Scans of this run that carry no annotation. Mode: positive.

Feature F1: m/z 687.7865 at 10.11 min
M/Z	87.0433	99.0785	115.0769	175.1318	215.1430	257.1334	319.1642	333.1862	343.2086	351.2158	377.2086	380.2419	388.2314	409.2576	419.2592	429.2799	438.2781	448.2826	453.2662	466.2820	468.2880	475.8053	477.2926	497.3088	521.3246	525.8378	563.3683	623.3876	679.4477	687.7859
Intensity	0.02	0.02	0.02	0.03	0.02	0.02	0.02	0.02	0.02	0.02	0.02	0.02	0.02	0.02	0.02	0.02	0.03	0.02	0.02	0.02	0.02	0.02	0.02	0.02	0.02	0.02	0.02	0.02	0.02	1.00

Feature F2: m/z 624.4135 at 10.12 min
M/Z	393.9636	455.9786	477.9839	539.9992	541.0095	558.0092	622.0206	624.4135
Intensity	0.04	0.05	0.05	0.14	0.04	0.06	1.00	0.41

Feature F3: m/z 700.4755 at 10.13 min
M/Z	117.0899	151.0837	233.1708	313.1933	319.1659	322.6939	345.1952	352.2135	372.2397	373.2364	389.2507	431.2661	438.2811	439.2752	467.3094	467.7972	490.3047	505.3132	519.3267	548.3438	563.3689	621.4066	665.4359	696.7781	697.1146	697.1961	697.4504	697.5154	697.7859	698.9704
Intensity	0.40	0.46	0.35	0.27	0.32	0.29	0.63	0.30	0.28	0.38	0.41	0.29	0.37	0.26	0.55	0.28	0.37	0.30	0.38	0.27	0.40	0.65	0.29	0.41	0.61	0.45	1.00	0.33	0.50	0.48

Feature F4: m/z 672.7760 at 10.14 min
M/Z	108.0856	115.0728	117.0910	175.1299	215.1596	313.1905	329.1951	361.2137	389.2410	405.2352	409.7610	419.2546	433.2550	447.2916	460.3108	463.2844	475.7935	477.2955	503.3051	505.3233	506.3328	591.8742	603.3954	621.4088	624.0668	624.4206	637.4163	665.4294	672.7736
Intensity	0.03	0.03	0.03	0.03	0.02	0.03	0.02	0.02	0.02	0.04	0.02	0.03	0.02	0.04	0.03	0.02	0.02	0.02	0.02	0.06	0.02	0.03	0.02	0.03	0.02	0.04	0.02	0.03	1.00

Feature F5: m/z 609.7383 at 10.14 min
M/Z	81.0719	100.0828	108.0885	117.0915	166.1251	175.1364	186.1201	186.1472	227.9903	233.1710	268.8185	305.2067	313.1924	322.1946	380.2422	389.2454	437.7770	438.2906	447.2824	467.3058	497.3196	505.3215	524.3368	564.3021	577.3824	582.4569	603.5530	607.1382	609.7366
Intensity	0.06	0.06	0.06	0.05	0.09	0.07	0.05	0.05	0.05	0.07	0.05	0.05	0.09	0.10	0.08	0.07	0.06	0.07	0.11	0.06	0.05	0.08	0.07	0.05	0.05	0.06	0.06	0.06	1.00

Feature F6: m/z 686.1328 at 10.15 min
M/Z	99.0764	117.0909	157.1191	195.1211	233.1749	344.2167	380.2396	388.2360	389.2500	429.2784	439.2736	439.7722	459.7838	463.2730	467.2887	467.7985	468.2940	497.3058	505.3252	526.3228	546.3447	555.3547	555.8597	563.3689	565.3436	621.4100	681.4362	682.4179	683.1230	683.4271
Intensity	0.42	0.38	0.46	0.45	0.57	0.40	0.41	0.54	0.55	0.41	0.66	0.48	0.39	0.53	0.45	0.39	0.56	0.56	0.53	0.44	0.45	0.48	0.43	1.00	0.41	0.42	0.44	0.44	0.53	0.42

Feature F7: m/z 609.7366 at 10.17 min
M/Z	115.0768	232.1086	352.2184	371.2458	373.2321	387.2260	389.2447	409.2633	447.2844	467.2999	467.8146	475.7942	491.2947	505.3161	506.3228	526.8535	542.6948	554.3669	563.3676	563.8574	573.7950	607.6174	607.9114	609.7345
Intensity	0.02	0.02	0.02	0.02	0.02	0.02	0.04	0.03	0.04	0.03	0.03	0.02	0.02	0.04	0.02	0.02	0.02	0.03	0.02	0.02	0.02	0.02	0.02	1.00

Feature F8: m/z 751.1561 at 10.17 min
M/Z	99.0798	117.0905	133.0836	166.0915	172.1023	177.1094	209.1322	263.1863	361.2145	363.1960	395.7365	403.7303	410.2435	431.2446	438.2797	479.2711	505.3140	533.3466	548.3427	606.8924	621.4019	637.4136	651.4207	668.4216	677.4639	682.4403	696.7649	696.9276	699.9484	702.1313	719.0477	723.4675	737.4922	749.4971	751.1548
Intensity	0.03	0.04	0.03	0.02	0.03	0.03	0.03	0.03	0.02	0.02	0.02	0.02	0.05	0.02	0.02	0.02	0.03	0.03	0.03	0.02	0.03	0.02	0.02	0.02	0.02	0.02	0.02	0.02	0.03	0.04	0.02	0.02	0.04	0.02	1.00

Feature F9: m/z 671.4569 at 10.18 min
M/Z	117.0885	175.1323	313.1904	315.1835	321.1965	329.1856	342.2125	347.1974	364.2279	371.2408	375.2288	389.2465	405.2374	409.2554	417.7573	419.2511	438.2809	447.2834	463.2769	475.3009	504.3199	505.3257	521.3339	533.3444	563.3756	621.4072	637.4092	668.7690
Intensity	0.92	0.45	0.49	0.36	0.36	0.35	0.46	0.37	0.39	0.40	0.41	0.41	0.37	0.37	0.51	0.37	0.70	1.00	0.56	0.44	0.82	0.52	0.42	0.50	0.42	0.49	0.63	0.38

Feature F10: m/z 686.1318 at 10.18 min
M/Z	115.0706	158.9578	177.1082	233.1709	371.2315	372.7222	380.7394	381.2333	389.2428	391.2201	410.2511	438.2854	438.7823	439.2635	439.7664	440.7678	447.2782	469.2943	503.3055	505.3191	525.3396	555.3524	555.8521	613.3840	621.4117	658.0887	679.4548	682.4373	682.7751	683.1178	683.4387	684.4344
Intensity	0.48	0.43	0.76	0.54	0.50	0.48	0.51	0.49	1.00	0.69	0.89	0.42	0.49	0.75	0.43	0.51	0.46	0.44	0.53	0.72	0.44	0.44	0.56	0.43	0.80	0.47	0.62	0.64	0.68	0.56	0.49	0.43

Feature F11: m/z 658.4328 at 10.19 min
M/Z	99.0786	115.0744	117.0884	158.9623	175.1296	234.1722	313.1971	366.2217	395.2346	409.2581	424.2631	424.2753	429.2726	438.2793	447.2799	452.2775	453.2776	467.2996	482.3046	496.3187	496.8129	505.3327	511.3213	511.8190	525.3318	540.3374	609.7180	618.8994	621.4096	622.3964	627.4200	651.4137	658.4312
Intensity	0.03	0.02	0.03	0.03	0.03	0.03	0.03	0.03	0.03	0.03	0.03	0.03	0.03	0.04	0.04	0.03	0.04	0.04	0.02	0.03	0.03	0.03	0.03	0.03	0.03	0.03	0.04	0.03	0.03	0.02	0.03	0.04	1.00

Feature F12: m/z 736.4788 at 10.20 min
M/Z	89.0580	173.1071	344.2198	373.2281	375.2304	425.2463	435.2398	450.2791	477.3022	483.2999	495.3160	504.8382	509.7724	511.8166	519.3125	541.3373	548.3349	569.3681	682.4213	687.7775	688.1141	688.4666	689.4247	697.1891	697.4319	711.4501	731.9504	736.4793
Intensity	0.03	0.02	0.02	0.03	0.03	0.03	0.03	0.02	0.03	0.02	0.02	0.03	0.02	0.02	0.02	0.03	0.03	0.02	0.03	0.02	0.03	0.02	0.02	0.03	0.03	0.02	0.03	1.00

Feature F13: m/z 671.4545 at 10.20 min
M/Z	157.0982	157.1188	331.1993	342.2176	351.7156	359.2122	359.7184	373.2219	380.7420	388.2370	389.2454	409.2514	417.2548	438.2875	446.2802	447.2837	475.7865	504.3236	505.3287	563.3659	579.3566	591.3874	621.4056	624.0680	624.7476	637.4022	669.5873
Intensity	0.52	0.49	0.59	0.46	0.46	0.48	0.58	0.48	0.55	0.47	0.58	0.57	0.70	0.78	0.61	0.71	0.49	0.94	0.57	1.00	0.55	0.54	0.66	0.60	0.59	0.85	0.47

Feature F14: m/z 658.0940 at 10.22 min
M/Z	115.0717	158.9627	179.1070	255.1439	342.2094	361.2151	371.2339	389.2384	390.2694	408.2499	409.2537	409.7551	419.2538	424.2599	424.7654	447.2831	453.7868	467.2961	482.3000	491.3087	505.3222	540.3398	563.3575	583.8712	593.3720	594.3739	621.4013	627.4207	658.0926
Intensity	0.02	0.02	0.02	0.01	0.01	0.02	0.01	0.03	0.01	0.02	0.02	0.02	0.02	0.04	0.02	0.02	0.01	0.02	0.02	0.02	0.02	0.02	0.02	0.01	0.02	0.02	0.02	0.01	1.00

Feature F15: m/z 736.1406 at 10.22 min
M/Z	115.0728	117.0917	144.0758	151.0848	175.1277	190.8990	233.1647	337.1924	373.2220	377.2004	408.7470	409.2631	447.2776	467.2911	477.2917	482.8205	489.3007	496.3087	503.3115	519.3164	548.8518	562.3567	564.3593	570.3474	591.8749	607.3906	653.3876	679.4487	682.4345	686.4648	697.4567	727.4812	736.1385
Intensity	0.04	0.05	0.03	0.04	0.02	0.03	0.03	0.02	0.02	0.03	0.02	0.02	0.02	0.02	0.02	0.02	0.02	0.02	0.02	0.04	0.02	0.02	0.02	0.02	0.02	0.03	0.02	0.02	0.04	0.02	0.02	0.02	1.00

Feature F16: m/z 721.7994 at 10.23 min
M/Z	99.0784	117.0849	133.0850	157.1178	197.1076	221.0051	350.2072	388.2281	395.2405	417.7531	419.2443	433.2599	446.2691	453.2863	467.8017	475.7986	477.2885	482.7968	503.3109	504.3069	519.8271	521.3095	569.3840	652.4075	658.4364	672.7640	673.4330	673.7769	676.4751	681.4315	711.4247	718.9453	719.4631	721.8007
Intensity	0.03	0.04	0.02	0.03	0.02	0.02	0.03	0.02	0.02	0.02	0.03	0.04	0.03	0.02	0.03	0.02	0.03	0.02	0.02	0.03	0.03	0.03	0.02	0.02	0.02	0.03	0.04	0.04	0.02	0.03	0.02	0.03	0.05	1.00

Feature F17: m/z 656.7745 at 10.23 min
M/Z	108.0811	117.0894	118.0950	157.1186	255.1503	322.2013	351.2141	366.2177	375.2280	380.2359	386.7375	395.2391	409.2593	409.7546	424.7625	433.2695	437.2650	447.2833	453.7781	460.7839	496.3169	496.8091	505.3233	511.8154	535.3377	563.3616	609.4037	609.7258	621.3914	651.4073
Intensity	0.79	0.74	0.65	0.89	0.67	0.87	0.61	0.59	0.61	0.57	0.61	0.94	0.61	0.70	0.69	0.84	0.94	0.84	0.67	0.57	0.58	0.63	1.00	0.84	0.71	0.76	0.60	0.59	0.91	0.74

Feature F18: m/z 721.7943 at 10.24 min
M/Z	99.0817	233.1707	259.1596	315.1832	352.1997	359.2060	361.2090	374.2189	389.2372	391.2160	394.2276	403.2321	439.2604	439.7703	461.7660	468.7959	562.3504	607.3743	619.3784	673.1001	673.4226	709.4370	721.7925
Intensity	0.02	0.02	0.02	0.02	0.02	0.02	0.02	0.02	0.02	0.02	0.02	0.02	0.02	0.02	0.02	0.02	0.02	0.02	0.02	0.02	0.03	0.02	1.00

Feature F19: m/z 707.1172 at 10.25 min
M/Z	117.0880	133.0837	157.0983	195.1416	375.2222	379.7333	389.2419	416.2451	419.2515	424.2515	427.1322	431.2650	433.2633	449.2517	473.1394	482.3033	482.8006	507.3043	525.3533	554.3230	607.3521	651.4003	658.0840	658.4238	658.7427	658.7794	659.0874	659.4351	675.1723	691.6356	696.5901	702.0614	704.0974	705.0919	705.3994	707.1182
Intensity	0.04	0.05	0.03	0.03	0.06	0.05	0.04	0.03	0.04	0.04	0.03	0.04	0.05	0.04	0.04	0.04	0.03	0.05	0.04	0.03	0.04	0.07	0.05	0.09	0.04	0.04	0.04	0.04	0.05	0.03	0.03	0.03	0.03	0.04	0.03	1.00

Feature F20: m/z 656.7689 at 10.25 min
M/Z	99.0771	117.0892	313.1903	351.2150	379.2222	380.2343	380.7323	389.2361	409.2464	419.2445	425.2608	447.2760	454.2765	467.3010	477.2840	482.2959	488.2979	505.3062	506.3180	518.3267	525.3346	540.3307	540.8368	545.8622	554.3447	563.3600	607.3636	621.3934	651.4072
Intensity	0.58	0.43	0.46	0.73	0.49	0.46	0.49	0.48	0.46	0.62	0.42	1.00	0.43	0.64	0.66	0.62	0.46	0.44	0.43	0.61	0.45	0.66	0.43	0.49	0.43	0.72	0.40	0.66	0.69

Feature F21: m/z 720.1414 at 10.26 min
M/Z	133.0780	137.1006	158.0874	333.1737	343.2088	374.2103	374.7179	377.1984	403.2239	409.2549	410.2409	431.2628	432.2543	438.2709	447.2765	449.2635	467.2903	490.7909	519.3243	525.3348	563.3573	604.3917	606.3776	607.3803	672.7692	673.0965	673.4393	675.4306	717.1238
Intensity	0.63	0.72	0.56	0.85	0.55	0.92	0.59	0.58	0.72	0.60	0.73	0.69	0.99	0.88	1.00	0.69	0.65	0.55	0.82	0.58	0.69	0.55	0.59	0.72	0.56	0.88	0.56	0.70	0.74

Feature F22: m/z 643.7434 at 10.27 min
M/Z	87.0415	115.0692	117.0869	175.1266	255.1560	373.2194	374.2190	375.2173	380.2219	389.2366	402.2341	409.2529	433.2582	434.2661	438.2668	447.2734	448.2859	489.3010	491.2962	496.3016	549.3323	563.3530	625.7289	643.7407
Intensity	0.03	0.03	0.05	0.04	0.03	0.02	0.02	0.04	0.02	0.05	0.04	0.04	0.04	0.03	0.03	0.04	0.02	0.03	0.03	0.03	0.03	0.04	0.02	1.00

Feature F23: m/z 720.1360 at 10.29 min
M/Z	99.0775	117.0856	151.0774	157.0922	175.1263	375.2164	377.1988	381.2293	389.2320	395.7371	403.2354	410.2494	431.2578	432.2513	433.2559	435.2356	438.2665	447.2711	461.7710	467.2886	489.2937	490.2986	496.2961	505.3118	519.3121	622.4172	635.3968	667.3971	675.9225	679.4312	681.4337	716.4474	716.7798	717.1100	717.4395
Intensity	0.63	0.78	0.79	0.63	0.67	0.49	0.62	0.56	0.49	0.46	0.50	0.51	0.50	0.50	0.50	0.60	0.72	0.64	0.47	0.72	0.55	0.93	0.79	0.74	0.49	0.49	0.50	0.55	0.45	0.49	0.48	0.85	0.70	1.00	0.65

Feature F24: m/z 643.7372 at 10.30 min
M/Z	97.0580	117.0849	233.1620	238.1490	299.1732	317.1857	322.1904	331.1932	351.2042	373.2173	375.2168	389.2335	402.2320	409.2420	431.2557	447.2742	460.2841	467.2753	490.3083	505.3116	576.3562	621.3879	641.8878	642.1440	643.7381
Intensity	0.02	0.04	0.02	0.02	0.02	0.02	0.02	0.02	0.02	0.02	0.02	0.03	0.03	0.04	0.02	0.02	0.02	0.02	0.02	0.02	0.02	0.03	0.02	0.02	1.00

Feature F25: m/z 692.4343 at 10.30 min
M/Z	80.9458	81.0745	89.0554	117.0859	137.1084	157.1211	175.1241	190.8943	233.1637	310.9960	337.1906	388.2253	405.2356	409.2440	419.2284	431.2496	433.2588	446.2677	447.2694	460.2814	463.2750	491.2860	505.3044	525.3163	557.6685	643.3991	643.7399	644.0754	653.1347	675.1218	679.1255	679.4443	692.4327
Intensity	0.03	0.03	0.03	0.03	0.03	0.03	0.03	0.05	0.05	0.03	0.04	0.03	0.03	0.04	0.03	0.04	0.04	0.07	0.04	0.04	0.04	0.03	0.05	0.03	0.03	0.04	0.03	0.04	0.03	0.03	0.03	0.03	1.00

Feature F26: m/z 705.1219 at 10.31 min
M/Z	115.0674	117.0874	133.0840	157.0952	352.2072	352.6952	371.2167	389.2325	391.2089	409.2411	410.2394	417.7396	439.2790	439.7629	447.2699	468.2803	468.7824	497.2921	497.7963	505.3094	518.3165	526.3121	540.3514	555.3302	563.3519	565.3284	584.3561	621.3755	623.3726	658.0748	658.7579	679.4244	681.4075	685.2731	701.7704	702.0997
Intensity	0.49	0.77	0.47	0.52	0.48	0.49	0.65	0.89	0.73	0.51	1.00	0.49	0.54	0.82	0.97	0.66	0.59	0.79	0.75	0.76	0.47	0.48	0.48	0.51	0.54	0.60	0.55	0.72	0.56	0.84	0.49	0.57	0.58	0.47	0.62	0.67

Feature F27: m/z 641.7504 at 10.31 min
M/Z	99.0758	103.0707	117.0868	255.1526	331.1867	344.1952	351.2066	373.2168	375.2191	380.2263	389.2325	402.2428	402.7462	409.2449	429.2658	431.2596	433.2605	438.2677	447.2720	460.2783	496.7988	505.3155	518.3101	518.8124	549.3383	563.3459	621.3845	638.3757	639.3663
Intensity	0.50	0.50	0.81	0.55	0.90	0.61	0.97	0.70	0.96	0.55	0.77	1.00	0.63	0.75	0.70	0.62	0.70	0.63	0.86	0.55	0.54	0.85	0.76	0.54	0.56	0.89	0.68	0.52	0.58

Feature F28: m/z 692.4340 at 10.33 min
M/Z	117.0859	133.0796	165.0887	186.1168	197.1040	223.1321	244.1576	281.1675	284.8050	344.2005	347.1938	351.2108	380.2309	401.7390	409.2477	409.7454	437.2459	438.2678	453.2671	463.2757	467.2770	489.2987	504.3036	523.3340	549.3248	563.3488	621.3858	643.4009	643.7282	644.0911	679.4260	687.4031	692.4326
Intensity	0.02	0.02	0.02	0.02	0.02	0.02	0.02	0.02	0.02	0.02	0.02	0.02	0.02	0.02	0.03	0.03	0.02	0.02	0.02	0.02	0.02	0.03	0.02	0.02	0.02	0.03	0.03	0.02	0.02	0.02	0.02	0.02	1.00

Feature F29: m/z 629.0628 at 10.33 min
M/Z	117.0863	186.1183	233.1655	313.1821	342.7030	344.1803	371.2220	389.2353	438.2699	438.7614	447.2726	467.7852	495.3016	496.3031	505.3091	516.8149	563.3501	603.3868	612.5429	627.3677	629.0651
Intensity	0.04	0.05	0.03	0.03	0.03	0.02	0.03	0.03	0.02	0.03	0.03	0.03	0.04	0.03	0.02	0.03	0.04	0.03	0.03	0.06	1.00

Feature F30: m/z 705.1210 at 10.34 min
M/Z	133.0824	173.1156	186.1204	233.1613	255.1426	273.1735	375.2180	380.2258	381.2170	389.2334	391.2087	409.2502	409.7483	410.2422	437.7657	438.2711	439.2527	447.2687	460.2773	468.7801	496.3050	497.2962	505.3164	506.3082	554.3439	621.3940	623.3603	658.4124	659.0820	702.4285
Intensity	0.43	0.46	0.47	0.52	0.45	0.46	0.44	0.60	0.59	0.67	0.49	0.45	0.65	0.72	0.53	0.60	0.58	0.45	0.43	0.60	0.51	0.56	0.62	0.56	0.55	0.53	0.71	0.69	0.44	1.00

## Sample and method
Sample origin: Mus musculus
Mass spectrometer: maXis
Study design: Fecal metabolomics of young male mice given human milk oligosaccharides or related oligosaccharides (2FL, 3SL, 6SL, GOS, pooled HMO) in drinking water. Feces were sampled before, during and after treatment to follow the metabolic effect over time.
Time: d0 pre treatment
Material: feces
Treatment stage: Pre-treatment
Method: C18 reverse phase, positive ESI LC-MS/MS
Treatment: drinking water only (control)
